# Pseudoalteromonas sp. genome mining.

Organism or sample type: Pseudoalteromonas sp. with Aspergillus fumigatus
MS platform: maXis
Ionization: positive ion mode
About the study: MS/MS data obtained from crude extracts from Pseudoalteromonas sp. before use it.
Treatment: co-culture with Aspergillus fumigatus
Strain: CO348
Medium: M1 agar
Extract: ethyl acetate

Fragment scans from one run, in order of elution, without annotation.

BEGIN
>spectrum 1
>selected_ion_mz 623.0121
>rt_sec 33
269.9345 | 6
289.9424 | 8
290.9250 | 6
291.9389 | 5
292.9196 | 4
329.9590 | 4
331.9520 | 13
333.9479 | 4
349.9630 | 4
351.9586 | 10
353.9550 | 6
373.9638 | 5
393.9689 | 22
395.9675 | 4
413.9764 | 17
415.9709 | 12
455.9876 | 20
457.9850 | 6
475.9938 | 19
477.9884 | 41
478.9883 | 5
540.0057 | 100
541.0099 | 11
558.0172 | 31
559.0178 | 4
END

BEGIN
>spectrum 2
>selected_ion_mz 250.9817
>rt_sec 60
112.9907 | 7
123.1173 | 6
130.9149 | 6
132.9383 | 14
142.0620 | 7
150.9407 | 7
158.9309 | 18
160.0851 | 7
161.0090 | 12
164.8848 | 7
166.9417 | 24
167.9361 | 6
168.9190 | 12
176.9302 | 38
177.9298 | 7
178.9218 | 7
181.9247 | 10
183.9185 | 7
184.9578 | 10
185.9348 | 8
189.9671 | 7
190.0911 | 9
191.9561 | 14
194.9404 | 100
195.9436 | 11
199.9210 | 13
203.9331 | 11
204.9370 | 29
206.9248 | 7
208.9147 | 21
210.9156 | 8
212.9504 | 48
213.9483 | 7
214.9407 | 9
220.9244 | 12
249.0894 | 7
END

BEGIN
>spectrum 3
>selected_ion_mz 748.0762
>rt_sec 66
124.0349 | 7
127.0698 | 100
128.0718 | 5
129.0496 | 10
230.9783 | 6
496.6873 | 7
512.7818 | 6
516.7557 | 6
568.6652 | 7
584.6285 | 5
607.3170 | 5
617.2194 | 6
622.0266 | 21
624.0262 | 5
665.9018 | 6
675.7748 | 5
705.9742 | 21
710.9324 | 7
END

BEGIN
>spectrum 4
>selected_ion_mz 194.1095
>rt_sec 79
96.0555 | 10
100.9148 | 7
107.0468 | 52
112.9680 | 7
113.9424 | 9
114.9491 | 11
117.9517 | 6
119.0782 | 7
126.9511 | 8
128.9408 | 6
130.9574 | 17
130.9840 | 8
132.0838 | 7
134.0553 | 9
135.0426 | 100
136.0436 | 13
142.9327 | 7
148.9316 | 14
148.9906 | 19
149.0491 | 8
149.9026 | 11
158.9275 | 12
158.9774 | 12
159.9241 | 6
160.9155 | 8
161.0764 | 7
162.9154 | 11
166.9421 | 7
166.9983 | 8
171.0089 | 10
176.9904 | 13
177.9437 | 7
178.0907 | 7
180.9257 | 16
184.9529 | 8
186.9886 | 8
END

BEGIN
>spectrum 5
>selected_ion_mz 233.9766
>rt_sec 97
130.9259 | 18
132.9080 | 6
132.9386 | 29
138.9358 | 6
148.9310 | 24
150.9030 | 5
157.9321 | 6
158.9299 | 42
162.9190 | 11
162.9694 | 5
163.9660 | 8
166.9451 | 100
167.9124 | 14
168.9214 | 16
176.9289 | 46
177.9395 | 7
180.9218 | 15
184.9529 | 48
185.9261 | 15
185.9632 | 6
186.9475 | 7
187.0023 | 7
187.9205 | 6
192.9212 | 5
192.9578 | 11
193.9181 | 5
194.9382 | 41
202.9320 | 6
202.9664 | 6
203.9382 | 24
203.9735 | 5
204.9333 | 16
206.9283 | 5
208.9134 | 6
212.9475 | 24
222.9890 | 6
END

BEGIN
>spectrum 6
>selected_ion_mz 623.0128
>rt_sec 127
125.9903 | 4
269.9348 | 5
274.9296 | 4
287.9454 | 4
289.9412 | 7
290.9257 | 4
291.9367 | 5
311.9496 | 4
331.9531 | 13
333.9478 | 5
351.9599 | 8
353.9543 | 6
393.9695 | 26
395.9673 | 5
413.9765 | 16
415.9721 | 16
455.9858 | 20
457.9812 | 7
475.9924 | 26
477.9891 | 40
478.9919 | 5
540.0054 | 100
541.0072 | 15
558.0155 | 34
END

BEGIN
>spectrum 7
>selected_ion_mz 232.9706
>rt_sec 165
99.9175 | 12
115.9480 | 7
130.9279 | 14
130.9640 | 7
132.9388 | 31
144.9225 | 7
148.9345 | 20
149.9005 | 10
150.9290 | 8
158.9251 | 11
160.9066 | 9
166.9427 | 31
167.9176 | 18
168.9219 | 14
176.9282 | 35
177.9110 | 9
178.9193 | 8
180.9312 | 14
184.9532 | 24
185.9250 | 19
186.9327 | 11
192.9197 | 8
192.9573 | 11
194.9382 | 100
194.9683 | 8
195.9377 | 14
196.9418 | 9
202.9638 | 10
203.9340 | 10
203.9594 | 11
204.9309 | 13
210.9678 | 17
212.9489 | 42
213.9245 | 8
217.9545 | 11
220.9209 | 9
END

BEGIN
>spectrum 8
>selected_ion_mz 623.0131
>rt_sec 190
269.9355 | 5
287.9436 | 4
289.9448 | 8
290.9269 | 6
291.9374 | 4
329.9543 | 5
331.9521 | 12
333.9464 | 5
351.9592 | 8
353.9519 | 5
373.9641 | 4
393.9690 | 24
395.9624 | 4
413.9746 | 14
415.9702 | 15
455.9855 | 17
457.9840 | 5
475.9919 | 23
477.9894 | 41
478.9866 | 6
540.0056 | 100
541.0104 | 12
558.0159 | 32
559.0183 | 4
END

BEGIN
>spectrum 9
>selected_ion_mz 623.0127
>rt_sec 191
267.9399 | 4
269.9333 | 7
274.9307 | 4
289.9402 | 8
290.9248 | 4
291.9377 | 5
311.9477 | 5
329.9589 | 4
331.9508 | 16
351.9585 | 12
353.9549 | 6
373.9645 | 4
393.9685 | 26
395.9663 | 5
413.9763 | 15
415.9703 | 13
455.9872 | 23
457.9852 | 5
475.9924 | 27
476.9887 | 4
477.9879 | 43
478.9900 | 6
540.0058 | 100
541.0052 | 12
558.0172 | 36
559.0195 | 6
END

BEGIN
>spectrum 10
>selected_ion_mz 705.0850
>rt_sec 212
307.9579 | 7
317.0821 | 6
375.8085 | 6
455.9874 | 7
479.8149 | 6
505.2369 | 6
518.7764 | 8
529.3190 | 6
543.8778 | 7
550.1826 | 6
560.9842 | 6
570.7877 | 5
589.2308 | 7
602.0353 | 22
620.4166 | 7
622.0346 | 19
644.0092 | 100
645.0144 | 9
END

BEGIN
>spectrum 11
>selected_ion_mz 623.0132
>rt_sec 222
269.9359 | 5
274.9313 | 5
289.9412 | 7
290.9249 | 5
309.9518 | 4
331.9538 | 11
351.9562 | 8
353.9546 | 5
373.9641 | 4
393.9689 | 22
413.9756 | 16
415.9717 | 15
455.9869 | 19
457.9845 | 7
475.9917 | 25
477.9886 | 38
478.9862 | 5
540.0050 | 100
541.0080 | 13
558.0145 | 29
END

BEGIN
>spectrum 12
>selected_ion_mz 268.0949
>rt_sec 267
110.0684 | 7
119.0358 | 4
119.0814 | 5
123.1325 | 8
124.0471 | 7
136.0607 | 100
136.9358 | 5
137.0616 | 30
148.9953 | 6
163.0247 | 6
163.0687 | 4
168.1022 | 5
172.9369 | 7
174.8971 | 5
176.9852 | 20
194.9955 | 9
202.0670 | 5
202.9302 | 5
204.9340 | 5
205.9471 | 5
208.8919 | 4
220.9418 | 4
221.9678 | 6
224.9356 | 9
225.9288 | 5
229.0119 | 5
234.9144 | 5
240.9618 | 4
245.8874 | 5
250.9492 | 4
262.9153 | 5
END

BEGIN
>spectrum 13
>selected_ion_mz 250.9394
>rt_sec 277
99.0088 | 6
119.0325 | 9
132.9380 | 20
133.9386 | 7
147.1185 | 6
148.9393 | 9
152.9257 | 6
156.8970 | 6
166.9488 | 17
173.0939 | 8
176.9281 | 30
177.9332 | 8
178.9216 | 9
180.9156 | 6
182.8964 | 6
184.9545 | 21
186.9674 | 7
190.9351 | 10
194.9374 | 100
196.8476 | 5
203.9406 | 7
204.9349 | 36
212.9491 | 23
213.9533 | 6
214.9568 | 9
218.9594 | 8
222.9001 | 7
230.0076 | 7
231.9984 | 6
232.0719 | 6
232.9878 | 7
END

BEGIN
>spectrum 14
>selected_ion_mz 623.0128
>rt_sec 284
269.9352 | 6
289.9416 | 8
290.9287 | 5
291.9351 | 4
311.9448 | 4
329.9536 | 5
331.9513 | 14
351.9583 | 8
353.9559 | 5
373.9620 | 4
393.9684 | 26
395.9617 | 6
413.9758 | 15
415.9735 | 14
455.9848 | 22
457.9817 | 6
475.9916 | 25
477.9881 | 36
478.9855 | 5
540.0049 | 100
541.0083 | 13
558.0167 | 30
END

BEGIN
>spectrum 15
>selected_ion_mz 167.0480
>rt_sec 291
96.9331 | 6
100.9318 | 8
102.9645 | 5
107.0681 | 7
115.0017 | 12
123.0517 | 7
123.0801 | 7
124.0610 | 5
131.0008 | 8
133.0105 | 68
133.0456 | 10
134.0094 | 17
137.1023 | 7
149.0381 | 6
150.0417 | 6
150.0603 | 5
150.9941 | 6
151.0213 | 100
152.0228 | 5
152.0373 | 7
153.0257 | 5
END

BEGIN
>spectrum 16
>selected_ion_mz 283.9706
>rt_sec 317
105.0072 | 8
124.9984 | 10
130.9602 | 8
164.9691 | 8
179.9637 | 7
204.9394 | 19
205.9343 | 9
206.8789 | 9
206.9276 | 16
207.9214 | 8
209.8693 | 7
222.9540 | 26
224.9314 | 15
234.9168 | 51
236.9295 | 31
238.9694 | 15
240.8918 | 12
240.9613 | 45
241.9638 | 8
242.9408 | 28
243.9365 | 10
244.9596 | 8
245.8891 | 11
250.9479 | 20
252.9280 | 100
253.9239 | 14
254.9455 | 10
258.9694 | 21
259.9798 | 18
260.9542 | 8
261.9543 | 10
263.9030 | 16
266.9074 | 48
267.9052 | 10
268.9053 | 10
268.9577 | 21
END

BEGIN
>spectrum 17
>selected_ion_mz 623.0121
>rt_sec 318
269.9359 | 5
287.9460 | 5
289.9434 | 7
290.9275 | 4
291.9352 | 6
311.9482 | 4
329.9572 | 6
331.9519 | 12
333.9486 | 5
351.9598 | 11
353.9550 | 5
373.9637 | 4
393.9695 | 22
395.9615 | 6
413.9757 | 14
415.9715 | 13
455.9865 | 20
457.9851 | 7
475.9929 | 25
477.9891 | 38
478.9858 | 6
540.0050 | 100
541.0103 | 14
558.0182 | 34
END

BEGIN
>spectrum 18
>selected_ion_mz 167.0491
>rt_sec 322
98.0604 | 7
103.0524 | 6
105.0289 | 8
114.9553 | 20
115.0053 | 9
120.9405 | 6
123.0807 | 7
127.0801 | 8
130.9843 | 9
133.0099 | 99
134.0089 | 17
135.0098 | 17
139.9765 | 9
149.0418 | 45
149.9768 | 6
150.0421 | 7
151.0227 | 100
152.0292 | 11
153.0196 | 11
158.9332 | 6
END

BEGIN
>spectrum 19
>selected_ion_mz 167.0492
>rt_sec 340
115.9970 | 9
120.0790 | 17
121.1033 | 16
133.0117 | 67
134.0127 | 37
149.0422 | 75
151.0230 | 100
152.0242 | 27
153.0190 | 19
END

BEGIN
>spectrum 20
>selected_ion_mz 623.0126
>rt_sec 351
269.9373 | 5
289.9421 | 7
290.9243 | 4
329.9566 | 4
331.9522 | 13
333.9455 | 4
351.9568 | 10
353.9567 | 4
371.9674 | 4
373.9593 | 4
393.9681 | 23
395.9654 | 5
413.9767 | 14
415.9700 | 16
455.9857 | 20
457.9812 | 5
475.9950 | 22
477.9876 | 40
540.0053 | 100
541.0104 | 11
558.0173 | 36
559.0194 | 5
END

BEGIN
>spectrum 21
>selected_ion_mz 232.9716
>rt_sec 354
112.9942 | 7
130.9227 | 34
130.9613 | 22
131.8897 | 7
131.9228 | 14
132.9370 | 7
148.9330 | 20
149.9005 | 9
150.9494 | 14
158.9512 | 7
160.9057 | 8
164.9256 | 7
166.9442 | 100
167.9160 | 13
167.9507 | 13
168.9240 | 13
176.9287 | 21
177.8964 | 7
178.9362 | 7
179.1154 | 13
182.9588 | 12
183.9098 | 14
183.9410 | 7
184.9533 | 32
184.9801 | 7
189.1242 | 8
192.9564 | 8
194.9396 | 35
195.8998 | 9
201.9230 | 13
202.9653 | 23
203.9349 | 17
211.9613 | 7
212.9498 | 21
213.9483 | 8
222.9423 | 7
END

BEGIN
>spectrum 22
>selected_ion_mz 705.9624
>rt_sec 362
183.1047 | 4
184.0917 | 3
235.9772 | 3
356.8804 | 4
482.8037 | 4
515.7622 | 3
547.2785 | 4
582.0035 | 5
597.2939 | 3
599.7812 | 3
599.9888 | 3
602.0408 | 4
612.7051 | 3
622.0213 | 5
622.0807 | 3
644.0095 | 100
645.0078 | 18
646.7224 | 4
END

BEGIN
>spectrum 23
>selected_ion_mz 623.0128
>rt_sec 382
125.9891 | 6
269.9367 | 6
287.9433 | 4
289.9420 | 6
290.9249 | 4
291.9372 | 5
311.9443 | 4
331.9510 | 11
351.9588 | 7
352.9454 | 5
353.9518 | 4
373.9648 | 5
393.9698 | 24
395.9673 | 5
413.9750 | 17
415.9728 | 10
455.9874 | 16
457.9823 | 8
475.9920 | 21
477.9892 | 38
478.9861 | 4
540.0062 | 100
541.0106 | 13
558.0151 | 36
559.0187 | 4
END

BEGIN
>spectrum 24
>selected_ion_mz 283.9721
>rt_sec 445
102.9457 | 6
158.9221 | 8
164.9608 | 6
174.9523 | 8
176.9714 | 7
176.9994 | 9
180.0293 | 7
182.9741 | 7
184.9489 | 8
192.9063 | 8
192.9234 | 7
195.9085 | 6
204.9438 | 37
205.9475 | 7
206.9259 | 26
222.9506 | 27
224.9298 | 30
228.8890 | 6
234.9179 | 16
236.9310 | 53
240.9649 | 73
241.8889 | 7
241.9704 | 8
242.9386 | 22
250.9414 | 11
252.9255 | 100
253.9227 | 16
258.9729 | 47
260.9525 | 30
263.9016 | 15
266.9067 | 11
267.9042 | 26
268.9615 | 8
270.9519 | 9
281.9581 | 9
283.9735 | 7
END

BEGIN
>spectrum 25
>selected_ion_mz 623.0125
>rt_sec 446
125.9902 | 4
269.9337 | 6
289.9408 | 8
290.9258 | 5
291.9375 | 5
331.9529 | 10
351.9581 | 10
353.9555 | 4
393.9689 | 25
395.9611 | 5
413.9760 | 15
415.9722 | 15
455.9844 | 23
457.9834 | 7
475.9928 | 23
477.9873 | 37
478.9826 | 4
540.0063 | 100
541.0063 | 13
558.0167 | 33
559.0219 | 5
END

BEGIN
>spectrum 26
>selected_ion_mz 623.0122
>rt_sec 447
269.9366 | 5
287.9453 | 4
289.9400 | 7
290.9242 | 6
291.9358 | 6
309.9490 | 4
329.9551 | 4
331.9521 | 11
351.9561 | 9
353.9573 | 7
373.9635 | 5
393.9687 | 24
413.9775 | 14
415.9720 | 14
455.9881 | 20
457.9809 | 7
475.9916 | 25
477.9887 | 42
478.9893 | 4
540.0051 | 100
541.0079 | 12
558.0154 | 34
559.0148 | 4
END

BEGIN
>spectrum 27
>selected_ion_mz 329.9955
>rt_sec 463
204.9427 | 33
205.9422 | 8
206.9210 | 29
222.9525 | 51
224.9300 | 15
225.9347 | 10
232.9445 | 12
234.8359 | 8
236.9264 | 14
237.9277 | 8
238.9056 | 9
240.9628 | 100
242.9473 | 40
252.9273 | 8
256.9828 | 9
258.9716 | 49
259.9810 | 11
260.9593 | 17
262.9131 | 8
270.8745 | 8
280.9428 | 9
282.9190 | 23
283.8872 | 8
286.9085 | 8
296.8935 | 32
296.9724 | 24
297.9812 | 8
298.9006 | 10
298.9402 | 11
300.9293 | 46
302.9161 | 9
306.9024 | 10
314.9800 | 17
316.9601 | 10
318.9404 | 13
321.8901 | 9
END

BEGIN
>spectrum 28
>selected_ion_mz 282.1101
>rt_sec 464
136.0602 | 100
137.0638 | 11
150.0738 | 35
151.0817 | 5
202.9466 | 5
204.9413 | 26
205.9413 | 6
206.9201 | 12
207.9236 | 6
220.9533 | 5
221.9541 | 4
222.9169 | 5
222.9518 | 37
223.9510 | 6
224.9310 | 8
224.9412 | 9
226.9597 | 6
234.9168 | 35
236.9294 | 17
237.9346 | 8
238.9661 | 5
240.9635 | 37
241.9604 | 16
242.9389 | 19
244.9309 | 6
244.9523 | 5
250.9525 | 6
252.9256 | 71
256.9316 | 5
258.9742 | 30
259.9815 | 5
260.9549 | 9
262.9341 | 13
266.9086 | 12
268.9560 | 12
270.9295 | 6
END

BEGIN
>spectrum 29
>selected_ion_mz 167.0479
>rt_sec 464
99.0400 | 2
113.9610 | 2
114.9476 | 2
115.0028 | 12
120.0778 | 3
127.0701 | 3
131.0334 | 3
133.0123 | 100
134.0126 | 23
135.0129 | 8
136.0741 | 3
149.0429 | 9
150.0411 | 4
150.9101 | 2
151.0210 | 100
151.9224 | 2
152.0209 | 12
152.9686 | 2
153.0189 | 11
167.0518 | 19
END

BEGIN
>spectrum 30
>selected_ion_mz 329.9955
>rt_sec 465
202.9025 | 10
204.9393 | 46
206.9179 | 18
222.9523 | 51
223.9465 | 9
224.9341 | 22
232.9375 | 9
234.9351 | 14
236.9347 | 19
238.9088 | 20
240.9609 | 100
241.9699 | 18
242.9422 | 51
243.9403 | 17
254.9440 | 12
258.9745 | 67
259.9691 | 11
260.9511 | 24
262.9432 | 15
264.9102 | 22
265.9106 | 8
266.9106 | 11
268.9078 | 13
282.9165 | 31
294.8928 | 11
296.8979 | 47
296.9729 | 8
298.8912 | 9
298.9764 | 9
300.9302 | 39
302.9253 | 8
310.9563 | 14
314.9079 | 10
314.9838 | 14
316.9610 | 13
316.9978 | 10
END

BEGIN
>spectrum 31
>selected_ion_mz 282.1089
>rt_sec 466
133.0497 | 9
136.0567 | 24
147.1193 | 7
150.0747 | 95
152.0564 | 10
190.9258 | 10
204.9401 | 40
205.9448 | 12
206.9209 | 22
208.9018 | 10
208.9306 | 9
222.9232 | 8
222.9520 | 31
223.9541 | 15
224.9318 | 36
234.9172 | 49
236.9314 | 22
237.9392 | 8
240.9598 | 43
241.9617 | 25
242.9362 | 16
242.9699 | 13
243.9379 | 10
244.9224 | 7
250.9311 | 15
250.9543 | 16
252.9252 | 100
253.9247 | 12
258.9731 | 40
259.9782 | 18
260.9551 | 21
262.9250 | 11
264.9153 | 8
266.9038 | 30
268.9564 | 19
270.9439 | 18
END

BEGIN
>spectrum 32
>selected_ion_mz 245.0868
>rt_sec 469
97.0774 | 4
109.0392 | 2
114.0535 | 4
120.0805 | 3
125.0700 | 27
127.0466 | 16
128.0543 | 5
145.0909 | 2
151.0784 | 3
154.0980 | 3
180.0821 | 2
180.9235 | 3
180.9524 | 3
181.0502 | 3
181.0945 | 100
182.0996 | 5
189.0962 | 2
194.0207 | 4
195.0017 | 2
205.9134 | 2
210.9271 | 3
212.9468 | 2
228.0238 | 2
230.9570 | 3
END

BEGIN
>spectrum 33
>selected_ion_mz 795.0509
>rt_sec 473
174.0554 | 17
290.0486 | 7
315.9466 | 4
344.0133 | 4
459.8095 | 5
493.1230 | 5
558.2579 | 4
571.7731 | 4
600.7186 | 4
605.7248 | 5
611.9006 | 7
634.2722 | 6
643.0208 | 4
644.0170 | 100
645.0231 | 16
709.9561 | 4
710.9205 | 4
711.9071 | 4
711.9568 | 8
712.9077 | 5
713.9026 | 6
715.9550 | 5
727.9373 | 5
728.6099 | 4
END

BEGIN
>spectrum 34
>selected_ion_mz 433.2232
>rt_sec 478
96.9928 | 5
99.0464 | 5
103.1067 | 9
103.1218 | 12
121.0997 | 5
136.1117 | 7
137.0970 | 7
147.0081 | 4
164.1008 | 5
164.9199 | 5
165.0894 | 8
182.1326 | 8
183.1136 | 5
192.9091 | 5
193.1290 | 5
219.0485 | 5
222.1456 | 38
223.0172 | 6
223.1469 | 9
234.9389 | 4
238.9824 | 4
249.1590 | 33
252.1593 | 8
263.1792 | 5
267.1662 | 7
276.9911 | 5
288.0923 | 6
329.1163 | 5
373.1758 | 5
377.2350 | 6
387.1289 | 6
387.1939 | 100
388.1802 | 82
389.1832 | 12
390.1677 | 6
415.8864 | 5
END

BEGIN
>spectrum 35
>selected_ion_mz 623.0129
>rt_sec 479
269.9355 | 6
287.9455 | 4
289.9426 | 6
290.9267 | 5
291.9364 | 6
309.9477 | 4
311.9483 | 4
329.9580 | 4
331.9530 | 12
351.9611 | 8
352.9448 | 5
353.9500 | 5
373.9609 | 4
393.9686 | 28
395.9637 | 5
413.9775 | 15
415.9691 | 14
455.9873 | 18
457.9811 | 6
475.9942 | 24
477.9882 | 41
478.9852 | 4
540.0052 | 100
541.0070 | 12
558.0154 | 37
559.0213 | 4
END

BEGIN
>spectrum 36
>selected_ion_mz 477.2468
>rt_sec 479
103.1217 | 5
112.0762 | 5
125.0586 | 5
126.0838 | 6
149.1131 | 7
162.1188 | 5
191.0453 | 5
191.1001 | 5
219.1122 | 5
222.1020 | 6
224.1257 | 7
248.1671 | 10
254.9761 | 6
266.1766 | 9
287.0937 | 7
290.0915 | 7
292.1584 | 5
293.1528 | 6
294.1700 | 59
298.0651 | 5
312.1683 | 6
339.2247 | 11
357.2354 | 6
386.1953 | 14
393.8275 | 5
414.1843 | 8
415.2097 | 12
418.1893 | 16
419.1955 | 6
430.1829 | 6
431.2239 | 6
432.2023 | 100
433.2059 | 50
434.2022 | 5
435.2071 | 5
475.2404 | 5
END

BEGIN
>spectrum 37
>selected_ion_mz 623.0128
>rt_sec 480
269.9345 | 6
287.9460 | 5
289.9406 | 6
291.9355 | 5
311.9446 | 5
331.9525 | 13
333.9453 | 5
351.9601 | 8
353.9511 | 5
373.9627 | 5
393.9695 | 21
413.9768 | 16
415.9715 | 14
455.9866 | 18
457.9852 | 7
475.9933 | 24
477.9876 | 42
478.9884 | 4
540.0049 | 100
541.0087 | 14
558.0162 | 32
END

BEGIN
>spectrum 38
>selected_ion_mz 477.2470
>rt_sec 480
96.0754 | 3
136.0667 | 3
156.9509 | 3
159.1083 | 3
163.1098 | 7
180.1059 | 6
180.9637 | 4
181.1237 | 4
189.0925 | 3
191.1028 | 3
200.1023 | 4
201.0969 | 5
209.1107 | 5
219.0638 | 3
219.0990 | 5
248.1644 | 8
256.9753 | 3
266.1676 | 6
276.1555 | 8
287.0908 | 4
294.1705 | 29
295.1719 | 7
312.1818 | 6
339.2273 | 8
359.8624 | 3
372.1388 | 4
386.1966 | 10
405.7135 | 4
414.1948 | 11
415.2257 | 3
418.1923 | 3
431.1894 | 6
432.2043 | 100
433.2031 | 31
434.2002 | 20
450.6758 | 5
END

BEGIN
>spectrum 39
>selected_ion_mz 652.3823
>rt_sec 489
98.0637 | 7
136.0692 | 5
169.0811 | 6
169.1315 | 22
185.1609 | 8
197.1295 | 12
213.1602 | 10
239.0574 | 8
239.2163 | 6
243.1878 | 7
243.9601 | 6
244.0705 | 7
244.1271 | 100
245.1313 | 9
282.2203 | 5
310.2052 | 22
311.2246 | 5
338.2087 | 8
339.9197 | 7
343.0005 | 11
355.0094 | 5
380.0714 | 6
381.2904 | 11
382.9013 | 6
397.0340 | 7
409.2692 | 10
410.2836 | 6
421.1328 | 6
421.9036 | 6
440.2458 | 35
441.2651 | 10
493.2496 | 8
517.9182 | 7
595.0928 | 5
596.0735 | 6
622.0237 | 16
END

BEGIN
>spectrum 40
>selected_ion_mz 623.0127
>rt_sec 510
269.9341 | 5
274.9296 | 4
289.9408 | 8
290.9268 | 4
291.9341 | 4
292.9238 | 4
331.9517 | 10
351.9585 | 10
353.9521 | 6
393.9689 | 22
413.9762 | 14
415.9711 | 10
455.9872 | 19
457.9818 | 7
475.9909 | 20
477.9875 | 39
478.9845 | 5
540.0049 | 100
541.0093 | 11
558.0172 | 31
END
